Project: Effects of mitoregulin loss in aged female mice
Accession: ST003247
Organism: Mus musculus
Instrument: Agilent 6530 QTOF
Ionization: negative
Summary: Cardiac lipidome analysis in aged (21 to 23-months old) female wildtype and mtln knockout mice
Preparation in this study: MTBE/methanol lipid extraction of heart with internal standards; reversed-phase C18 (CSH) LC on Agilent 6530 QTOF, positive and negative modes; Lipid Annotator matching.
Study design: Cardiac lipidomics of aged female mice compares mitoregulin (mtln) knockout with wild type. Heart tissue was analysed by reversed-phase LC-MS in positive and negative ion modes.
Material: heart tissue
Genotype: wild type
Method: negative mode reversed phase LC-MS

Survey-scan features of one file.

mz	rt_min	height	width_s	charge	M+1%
811.4	5.80	4.7e2	4	-	-
440.4	5.87	4.1e2	4	-	-
798.5	5.89	3.3e2	6	-	-
492.4	5.90	3.6e2	8	-	-
743.5	5.90	3.0e2	4	-	-
938.6	5.91	3.3e2	3	-	-
894.6	5.93	3.1e2	7	-	-
409.3	5.94	4.3e2	16	-	-
449.3	5.94	4.0e2	33	-	-
899.6	5.95	3.1e2	4	-	-
971.6	5.99	4.4e2	3	-	-
705.4	6.02	2.6e2	4	-	-
856.5	6.03	3.9e2	4	-	-
907.5	6.09	4.4e2	4	-	-
311.3	6.10	5.3e2	5	-	-
810.5	6.13	5.1e2	6	-	-
916.5	6.13	4.1e2	8	-	-
806.5	6.14	4.7e2	26	-	-
1205.7	6.14	4.2e2	4	-	-
661.3	6.14	4.2e2	5	-	-
1335.7	6.14	3.0e2	3	1	87
1243.7	6.14	3.0e2	3	-	-
492.4	6.15	3.5e2	9	-	-
786.5	6.17	2.8e2	4	-	-
852.6	6.22	2.7e2	4	-	-
1135.7	6.23	3.6e2	4	-	-
814.5	6.23	3.5e2	5	-	-
956.5	6.23	2.6e2	4	-	-
791.5	6.25	3.4e2	4	-	-
864.5	6.26	2.8e2	5	-	-
1591.1	6.28	2.6e2	3	-	-
819.5	6.30	3.8e2	6	-	-
806.5	6.32	4.2e2	7	-	-
816.5	6.32	3.6e2	5	-	-
879.6	6.35	3.6e2	3	-	-
902.4	6.38	4.9e2	6	1	70
449.3	6.38	3.0e2	6	-	-
1104.8	6.39	4.6e2	5	1	63
924.6	6.41	4.7e2	4	-	-
583.3	6.49	4.7e2	11	-	-
823.5	6.54	3.6e2	4	-	-
996.7	6.57	4.8e2	5	1	67
894.6	6.59	4.1e2	6	-	-
871.5	6.61	5.1e2	6	-	-
725.5	6.61	3.2e2	3	-	-
712.5	6.62	4.6e2	7	-	-
784.5	6.65	5.0e2	6	1	45
377.3	6.65	3.1e2	7	-	-
492.4	6.67	4.2e2	23	-	-
902.6	6.68	3.5e2	6	-	-
760.5	6.71	4.1e2	5	-	-
803.5	6.73	4.8e2	4	-	-
919.6	6.74	3.0e2	13	-	-
235.6	6.75	3.7e2	4	-	-
1189.8	6.77	4.6e2	8	1	91
235.7	6.77	4.5e2	4	-	-
235.9	6.78	5.1e2	3	-	-
236.0	6.78	5.0e2	3	-	-
137.2	6.78	4.6e2	4	-	-
137.3	6.78	4.3e2	3	-	-
137.1	6.78	3.4e2	3	-	-
969.6	6.79	3.6e2	7	-	-
377.3	6.87	4.4e2	3	-	-
1602.1	6.87	4.2e2	3	1	86
736.5	6.89	4.1e2	4	-	-
784.5	6.89	3.8e2	4	-	-
924.6	6.89	3.4e2	10	-	-
866.5	6.90	4.9e2	4	-	-
311.2	6.90	4.6e2	4	-	-
709.5	6.90	4.4e2	4	-	-
893.6	6.90	4.2e2	4	-	-
820.5	6.90	3.6e2	4	-	-
908.6	6.90	3.2e2	4	-	-
825.6	6.90	3.0e2	4	-	-
860.6	6.91	4.5e2	4	-	-
848.6	6.91	4.1e2	5	-	-
769.5	6.91	3.9e2	4	-	-
325.2	6.91	3.8e2	3	-	-
113.0	6.92	4.8e2	7	-	-
875.6	6.92	3.4e2	8	-	-
833.6	6.92	3.3e2	4	-	-
831.6	6.92	3.0e2	3	-	-
443.2	6.96	4.6e2	9	-	-
491.4	6.96	3.4e2	8	-	-
894.5	6.97	3.9e2	5	-	-
1616.1	6.97	3.5e2	3	1	92
631.3	6.97	3.4e2	3	-	-
744.5	7.04	3.0e2	3	-	-
848.5	7.05	4.2e2	6	-	-
831.5	7.05	2.4e2	5	-	-
786.5	7.06	3.1e2	4	-	-
832.5	7.07	3.9e2	4	-	-
1616.1	7.07	3.6e2	3	-	-
1584.1	7.11	4.2e2	5	1	114
856.5	7.12	4.3e2	5	-	-
301.2	7.16	3.8e2	12	-	-
870.5	7.16	2.9e2	4	-	-
1622.1	7.18	4.9e2	9	1	84
1574.1	7.18	3.0e2	4	-	-
1648.1	7.22	3.6e2	3	-	-
1612.1	7.23	4.0e2	11	1	92
1644.2	7.23	3.1e2	8	-	-
875.6	7.23	2.5e2	8	-	-
1522.1	7.24	3.5e2	5	1	118
818.5	7.25	4.4e2	9	-	-
794.5	7.25	3.5e2	5	-	-
443.2	7.26	3.7e2	10	-	-
904.6	7.28	4.3e2	13	-	-
824.5	7.28	4.1e2	6	-	-
823.5	7.28	3.3e2	5	-	-
1628.2	7.28	3.2e2	3	1	114
113.0	7.28	2.7e2	3	-	-
1558.1	7.28	2.6e2	6	-	-
635.4	7.30	3.3e2	3	-	-
736.5	7.34	3.4e2	5	-	-
1582.1	7.34	3.1e2	4	-	-
793.6	7.36	3.3e2	9	-	-
1536.0	7.41	4.0e2	10	1	89
760.5	7.42	3.3e2	7	-	-
1542.1	7.43	4.6e2	5	1	102
1581.1	7.43	4.1e2	6	-	-
1553.1	7.43	3.8e2	8	-	-
1488.0	7.44	5.3e2	4	1	87
899.6	7.45	4.8e2	4	-	-
1580.1	7.47	4.2e2	13	-	-
974.7	7.47	3.9e2	5	-	-
874.6	7.47	3.9e2	12	-	-
1569.1	7.47	3.2e2	4	-	-
1173.8	7.48	3.7e2	9	-	-
900.5	7.49	4.8e2	6	-	-
1564.1	7.49	4.1e2	10	1	101
600.5	7.50	3.5e2	4	-	-
1568.1	7.50	3.3e2	5	-	-
1541.1	7.51	3.0e2	4	-	-
1566.1	7.52	3.5e2	6	-	-
1578.1	7.52	3.1e2	4	1	90
721.3	7.54	3.5e2	4	-	-
751.5	7.55	3.5e2	5	-	-
1672.2	7.57	4.3e2	3	1	96
1581.1	7.57	4.1e2	4	-	-
1688.2	7.61	5.2e2	5	1	81
895.6	7.61	3.1e2	6	-	-
1598.1	7.62	5.3e2	6	1	110
887.6	7.62	3.5e2	6	-	-
960.5	7.64	3.4e2	6	-	-
869.6	7.66	4.5e2	9	1	78
1624.1	7.68	4.6e2	6	1	94
1482.1	7.71	5.4e2	4	1	96
876.6	7.71	3.3e2	10	-	-
768.5	7.71	3.0e2	4	-	-
586.3	7.75	3.6e2	10	-	-
1534.1	7.77	4.0e2	3	1	87
786.5	7.77	2.9e2	5	-	-
853.6	7.79	4.2e2	14	-	-
1561.2	7.79	3.7e2	4	1	112
863.6	7.80	4.2e2	9	1	87
744.6	7.80	3.6e2	6	-	-
842.6	7.80	3.5e2	4	-	-
839.6	7.81	5.3e2	9	-	-
834.6	7.81	4.9e2	14	1	55
874.6	7.81	4.1e2	9	-	-
862.6	7.82	3.7e2	11	-	-
922.6	7.84	5.4e2	5	1	56
844.6	7.86	3.3e2	3	-	-
625.4	7.88	5.2e2	10	-	-
626.4	7.88	3.4e2	4	-	-
1567.1	7.95	3.9e2	4	1	110
700.5	7.99	3.7e2	5	-	-
1540.1	7.99	2.9e2	4	-	-
1642.2	8.00	3.9e2	5	-	-
1667.2	8.00	3.9e2	3	-	-
726.5	8.05	4.2e2	11	-	-
113.0	8.05	3.3e2	6	-	-
689.5	8.07	4.9e2	4	-	-
874.6	8.07	3.2e2	4	-	-
1330.1	8.08	3.0e2	4	-	-
1601.1	8.11	3.9e2	6	-	-
1021.6	8.14	3.7e2	4	-	-
1573.1	8.14	3.2e2	4	-	-
1586.1	8.14	2.6e2	3	1	100
841.6	8.15	5.0e2	10	-	-
1510.1	8.16	3.0e2	5	1	116
1579.1	8.24	3.1e2	6	-	-
726.5	8.24	3.0e2	5	-	-
1526.1	8.29	4.7e2	4	1	95
1576.1	8.29	4.6e2	4	1	86
1608.1	8.31	4.1e2	4	1	91
710.5	8.40	5.3e2	6	-	-
377.3	8.41	2.8e2	8	-	-
491.4	8.43	3.7e2	8	-	-
587.3	8.43	3.5e2	11	-	-
1233.7	8.44	3.0e2	5	-	-
860.5	8.46	5.4e2	6	1	70
1586.1	8.46	4.2e2	4	1	115
704.4	8.50	4.1e2	4	-	-
730.5	8.50	3.4e2	4	-	-
1509.2	8.54	5.3e2	4	1	101
1529.1	8.54	3.1e2	3	-	-
871.6	8.56	4.9e2	8	1	65
1535.2	8.56	3.5e2	4	1	110
1562.2	8.57	3.4e2	3	1	99
1539.2	8.57	2.7e2	3	-	-
1565.2	8.58	4.3e2	5	1	105
749.5	8.58	3.0e2	19	-	-
765.4	8.60	5.3e2	7	-	-
1591.2	8.61	4.8e2	5	1	90
1594.2	8.63	3.1e2	4	-	-
1617.2	8.67	3.7e2	4	1	108
1644.3	8.69	2.8e2	3	-	-
765.5	8.69	2.8e2	6	-	-
822.6	8.70	2.6e2	7	-	-
844.6	8.72	3.8e2	4	-	-
1185.7	8.78	3.3e2	6	-	-
691.6	8.83	4.4e2	4	-	-
377.3	8.83	2.5e2	5	-	-
594.5	8.85	3.2e2	3	-	-
812.5	8.91	4.1e2	6	-	-
444.2	8.91	2.8e2	15	-	-
882.6	8.92	3.5e2	11	-	-
765.6	8.96	3.1e2	4	-	-
703.5	8.98	4.0e2	5	-	-
857.7	8.99	5.3e2	9	-	-
885.6	8.99	4.5e2	16	-	-
629.5	8.99	3.2e2	5	-	-
849.7	9.03	4.2e2	6	-	-
587.3	9.06	3.5e2	28	-	-
673.5	9.08	3.1e2	33	-	-
491.4	9.10	4.8e2	42	-	-
816.6	9.10	4.0e2	9	-	-
703.4	9.12	3.9e2	4	-	-
1367.1	9.14	4.9e2	6	1	97
1606.2	9.15	3.0e2	3	1	124
894.7	9.27	3.8e2	8	-	-
183.0	9.30	3.1e2	12	-	-
960.7	9.31	3.4e2	4	-	-
673.6	9.33	3.5e2	3	-	-
1187.7	9.33	2.7e2	6	-	-
758.6	9.33	2.7e2	5	-	-
872.7	9.34	4.1e2	5	-	-
814.6	9.34	3.4e2	5	-	-
934.7	9.36	3.5e2	5	-	-
870.7	9.38	2.6e2	4	-	-
1671.3	9.40	4.2e2	4	-	-
847.7	9.40	3.9e2	7	-	-
704.6	9.40	3.5e2	5	-	-
640.5	9.41	5.2e2	7	-	-
822.6	9.41	3.8e2	6	1	69
529.5	9.42	3.1e2	4	-	-
848.6	9.43	4.0e2	7	-	-
863.7	9.44	3.5e2	3	-	-
821.6	9.44	2.7e2	6	-	-
913.6	9.46	2.9e2	3	-	-
886.7	9.51	3.7e2	8	-	-
807.6	9.55	4.6e2	8	-	-
846.6	9.57	3.9e2	4	-	-
623.6	9.60	4.5e2	4	-	-
705.5	9.61	5.4e2	5	-	-
596.6	9.63	2.9e2	4	-	-
692.5	9.65	4.3e2	9	-	-
673.5	9.66	2.4e2	8	-	-
719.7	9.69	3.9e2	4	-	-
912.7	9.69	3.1e2	5	-	-
936.6	9.72	3.1e2	5	-	-
316.7	9.72	2.8e2	9	-	-
886.7	9.73	4.0e2	6	-	-
798.6	9.73	3.1e2	4	-	-
818.6	9.75	3.7e2	5	-	-
670.6	9.75	2.9e2	5	-	-
758.6	9.80	5.0e2	6	-	-
822.6	9.80	4.5e2	4	-	-
877.7	9.83	3.1e2	7	-	-
863.4	9.87	3.8e2	6	-	-
645.3	9.91	3.1e2	6	-	-
811.6	9.94	5.1e2	4	-	-
807.6	9.96	4.6e2	7	-	-
706.6	10.01	4.2e2	7	-	-
858.7	10.05	2.6e2	10	-	-
183.0	10.08	3.1e2	20	-	-
808.6	10.12	3.3e2	6	-	-
768.5	10.13	3.2e2	6	-	-
848.7	10.14	2.5e2	4	-	-
874.7	10.17	4.1e2	5	-	-
641.6	10.17	3.6e2	4	-	-
924.6	10.17	3.4e2	4	-	-
644.6	10.18	4.9e2	7	-	-
701.6	10.18	3.2e2	8	-	-
491.4	10.20	4.9e2	55	-	-
722.6	10.27	3.8e2	4	-	-
691.5	10.38	5.0e2	18	-	-
751.6	10.38	4.5e2	4	-	-
836.5	10.39	5.2e2	11	-	-
796.5	10.39	4.1e2	4	-	-
810.6	10.39	4.0e2	4	-	-
1026.8	10.39	2.9e2	4	-	-
527.4	10.40	3.7e2	8	-	-
664.6	10.41	4.3e2	6	-	-
932.5	10.41	3.7e2	4	-	-
100.9	10.41	3.4e2	7	-	-
654.6	10.43	4.0e2	6	-	-
325.2	10.43	3.8e2	7	-	-
736.5	10.43	2.6e2	6	-	-
311.2	10.45	3.4e2	8	-	-
726.6	10.47	4.1e2	6	-	-
690.6	10.47	2.8e2	5	-	-
846.7	10.51	4.5e2	13	-	-
1007.7	10.51	4.4e2	6	1	75
938.6	10.52	3.8e2	7	-	-
745.6	10.52	3.6e2	5	-	-
673.5	10.55	2.8e2	4	-	-
676.6	10.57	3.2e2	5	-	-
718.6	10.62	2.6e2	3	-	-
443.2	10.66	4.3e2	24	-	-
316.7	10.66	3.7e2	71	-	-
719.5	10.76	3.3e2	17	-	-
856.6	10.81	2.3e2	6	-	-
831.6	10.83	2.7e2	5	-	-
881.6	10.84	2.8e2	6	-	-
828.6	10.85	2.4e2	9	-	-
767.5	10.87	2.5e2	10	-	-
815.5	10.89	3.2e2	4	-	-
664.6	11.00	3.3e2	5	-	-
751.5	11.03	4.1e2	4	-	-
693.6	11.04	2.3e2	5	-	-
946.6	11.05	2.5e2	3	-	-
887.7	11.07	4.1e2	6	-	-
890.7	11.07	4.0e2	5	-	-
876.6	11.07	3.4e2	7	-	-
858.5	11.07	2.5e2	5	-	-
767.5	11.08	3.3e2	5	-	-
379.3	11.08	3.2e2	8	-	-
874.6	11.08	3.1e2	18	-	-
853.6	11.08	2.9e2	14	-	-
827.6	11.09	5.3e2	7	1	68
707.6	11.09	4.6e2	14	-	-
831.6	11.09	3.3e2	4	-	-
1054.8	11.09	3.2e2	3	-	-
147.0	11.10	3.7e2	4	-	-
834.6	11.10	3.0e2	12	-	-
881.6	11.11	3.2e2	8	-	-
586.3	11.14	2.9e2	38	-	-
443.2	11.22	3.6e2	34	-	-
682.6	11.23	3.8e2	5	-	-
691.5	11.24	3.0e2	7	-	-
678.6	11.27	5.3e2	12	-	-
827.6	11.27	3.0e2	15	-	-
720.6	11.32	4.1e2	4	-	-
834.6	11.36	2.6e2	5	-	-
876.6	11.39	2.9e2	12	-	-
792.6	11.43	4.3e2	5	-	-
874.6	11.43	3.0e2	14	-	-
691.5	11.52	3.2e2	7	-	-
1493.9	11.53	3.2e2	4	-	-
1517.9	11.55	2.6e2	4	-	-
709.7	11.60	4.3e2	4	-	-
761.7	11.60	4.2e2	4	-	-
1570.0	11.75	3.4e2	4	1	101
777.5	11.80	3.0e2	6	-	-
1445.9	11.81	3.4e2	6	1	99
775.5	11.85	3.4e2	7	-	-
1472.0	11.87	3.7e2	6	-	-
918.8	11.92	3.2e2	4	-	-
311.2	11.94	2.9e2	8	-	-
748.7	11.99	3.1e2	4	-	-
443.2	12.01	4.7e2	37	-	-
316.7	12.01	2.8e2	4	-	-
776.5	12.03	4.4e2	12	-	-
760.5	12.03	4.0e2	6	-	-
830.6	12.03	2.9e2	16	-	-
773.0	12.05	4.1e2	6	-	-
775.5	12.07	2.5e2	12	-	-
806.6	12.27	2.9e2	10	-	-
736.5	12.31	5.2e2	6	-	-
737.0	12.32	5.4e2	6	-	-
586.3	12.33	2.9e2	9	-	-
761.5	12.40	4.7e2	9	-	-
762.0	12.42	3.3e2	5	-	-
772.5	12.43	3.2e2	11	-	-
830.6	12.44	3.8e2	14	-	-
776.5	12.45	3.2e2	11	-	-
1002.7	12.48	3.5e2	5	-	-
775.5	12.49	3.0e2	10	-	-
443.2	12.49	2.8e2	9	-	-
830.6	12.64	3.2e2	6	-	-
738.0	12.69	4.5e2	7	-	-
737.5	12.72	4.6e2	8	-	-
750.0	12.75	4.0e2	5	-	-
749.5	12.77	3.8e2	11	-	-
748.5	12.77	2.9e2	14	-	-
1503.0	12.78	4.7e2	9	-	-
1526.0	12.83	5.2e2	8	1	76
276.8	12.88	2.9e2	4	-	-
211.9	12.90	5.2e2	6	-	-
830.6	12.90	3.1e2	14	-	-
739.0	13.08	4.6e2	6	-	-
802.6	13.08	2.6e2	6	-	-
738.5	13.09	4.7e2	8	-	-
231.9	13.10	3.4e2	5	-	-
1500.0	13.10	3.1e2	9	1	112
830.6	13.14	3.3e2	17	-	-
974.8	13.15	3.2e2	4	-	-
